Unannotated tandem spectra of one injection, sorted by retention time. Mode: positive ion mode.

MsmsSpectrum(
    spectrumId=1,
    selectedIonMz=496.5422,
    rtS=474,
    MZ=[496.543, 494.561, 493.217, 479.531, 478.527, 297.322, 296.319, 295.141, 272.278, 269.285, 268.284, 241.257, 240.251, 193.064],
    int=[1.000, 0.795, 0.034, 0.067, 0.121, 0.071, 0.328, 0.047, 0.060, 0.056, 0.543, 0.033, 0.371, 0.034]
)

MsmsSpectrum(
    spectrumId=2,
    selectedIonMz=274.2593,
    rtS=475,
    MZ=[274.259, 256.246, 254.231, 230.127, 102.059, 88.040, 71.048],
    int=[1.000, 0.291, 0.089, 0.052, 0.079, 0.091, 0.063]
)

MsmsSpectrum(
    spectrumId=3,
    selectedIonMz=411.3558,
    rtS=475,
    MZ=[411.354, 409.206, 191.158, 179.046, 175.087, 163.123, 161.107, 161.076, 159.089, 157.075, 147.091, 135.088, 133.036, 131.058, 123.091, 117.042, 111.085, 109.071, 107.053, 97.067, 97.031, 95.051],
    int=[1.000, 0.101, 0.094, 0.104, 0.102, 0.068, 0.085, 0.109, 0.089, 0.086, 0.089, 0.092, 0.070, 0.079, 0.068, 0.089, 0.085, 0.093, 0.136, 0.077, 0.069, 0.108]
)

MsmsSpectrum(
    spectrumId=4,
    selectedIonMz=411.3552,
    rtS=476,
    MZ=[411.354, 409.230, 335.182, 275.258, 237.091, 201.107, 195.081, 175.086, 163.085, 161.073, 149.108, 149.071, 136.092, 135.089, 131.059, 123.055, 121.072, 109.070, 109.033, 97.031, 95.052, 91.019],
    int=[1.000, 0.057, 0.052, 0.087, 0.105, 0.053, 0.055, 0.083, 0.054, 0.068, 0.049, 0.117, 0.057, 0.128, 0.056, 0.063, 0.146, 0.051, 0.126, 0.132, 0.149, 0.074]
)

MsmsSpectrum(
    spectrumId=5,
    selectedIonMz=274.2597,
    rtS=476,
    MZ=[274.260, 256.247, 255.243, 254.229, 230.124, 106.055, 102.059, 88.039],
    int=[1.000, 0.229, 0.068, 0.071, 0.056, 0.164, 0.055, 0.129]
)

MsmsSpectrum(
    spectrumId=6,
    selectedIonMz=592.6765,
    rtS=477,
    MZ=[592.676, 590.481, 589.484, 589.402, 576.607, 533.261, 448.315, 340.388, 338.329, 324.352, 312.312, 311.287, 310.296, 296.319, 209.057, 172.111],
    int=[1.000, 0.059, 0.054, 0.024, 0.016, 0.017, 0.017, 0.018, 0.025, 0.017, 0.040, 0.016, 0.019, 0.019, 0.035, 0.016]
)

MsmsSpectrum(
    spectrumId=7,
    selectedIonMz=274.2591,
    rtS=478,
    MZ=[274.260, 256.247, 254.233, 230.228, 107.027, 106.054, 102.059, 88.042],
    int=[1.000, 0.255, 0.122, 0.130, 0.057, 0.061, 0.067, 0.128]
)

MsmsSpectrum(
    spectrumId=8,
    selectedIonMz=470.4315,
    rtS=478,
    MZ=[470.432, 468.508, 468.262, 467.529, 467.497, 450.495, 418.364, 417.361, 297.321, 296.317, 230.233, 212.218, 209.059, 95.052],
    int=[1.000, 0.143, 0.013, 0.024, 0.016, 0.015, 0.014, 0.025, 0.013, 0.037, 0.013, 0.059, 0.016, 0.018]
)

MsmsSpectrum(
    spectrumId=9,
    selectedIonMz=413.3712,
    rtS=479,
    MZ=[413.373, 411.425, 411.355, 411.189, 410.426, 395.363, 187.127, 177.139, 161.109, 159.091, 145.073, 133.072, 123.088, 123.054, 119.056, 109.068, 109.033, 98.036, 97.032, 95.051, 83.047, 81.034],
    int=[0.515, 0.085, 0.667, 0.118, 0.096, 0.110, 0.071, 0.104, 0.116, 0.134, 0.083, 0.079, 0.105, 0.113, 0.209, 0.138, 1.000, 0.067, 0.475, 0.128, 0.064, 0.135]
)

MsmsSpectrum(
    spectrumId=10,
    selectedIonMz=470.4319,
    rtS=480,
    MZ=[470.432, 468.511, 468.434, 467.529, 467.431, 450.500, 422.429, 418.357, 417.355, 297.325, 296.318, 240.250, 237.094, 212.218],
    int=[1.000, 0.142, 0.015, 0.037, 0.020, 0.019, 0.024, 0.014, 0.026, 0.037, 0.046, 0.021, 0.018, 0.059]
)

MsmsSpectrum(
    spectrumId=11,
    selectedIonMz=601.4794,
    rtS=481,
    MZ=[601.478, 599.603, 599.516, 599.466, 599.410, 598.531, 583.478, 318.196, 317.197, 293.161, 275.111, 264.253, 235.112, 223.082, 212.990, 197.056],
    int=[1.000, 0.047, 0.095, 0.081, 0.058, 0.042, 0.051, 0.080, 0.623, 0.051, 0.065, 0.040, 0.045, 0.042, 0.042, 0.042]
)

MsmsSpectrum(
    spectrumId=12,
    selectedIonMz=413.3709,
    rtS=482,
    MZ=[413.370, 395.363, 255.198, 241.179, 215.161, 199.129, 187.127, 185.110, 177.106, 173.107, 161.106, 159.089, 145.072, 137.106, 135.087, 133.075, 123.051, 119.056, 110.036, 109.034, 97.031, 95.050],
    int=[0.394, 0.123, 0.051, 0.071, 0.069, 0.060, 0.057, 0.057, 0.095, 0.046, 0.052, 0.062, 0.073, 0.076, 0.064, 0.049, 0.169, 0.069, 0.098, 1.000, 0.508, 0.059]
)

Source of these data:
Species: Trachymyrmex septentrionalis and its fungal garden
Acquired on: impact HD
Study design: Extracts of Trachymyrmex septentrionalis fungus gardens were collected on sampling trips in New Jersey (2017) and North Carolina (2019) and profiled by LC-MS/MS. The design is observational, comparing sampling region and garden chamber, with blanks, QC and standards included.
Latitude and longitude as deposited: 34.92 N, 79.35 W
Material: fungus garden
Chamber: top
Extract: dichloromethane:methanol 2:1
Dataset: Trachymyrmex septentrionalis fungus gardens - NJ2017-NC2019
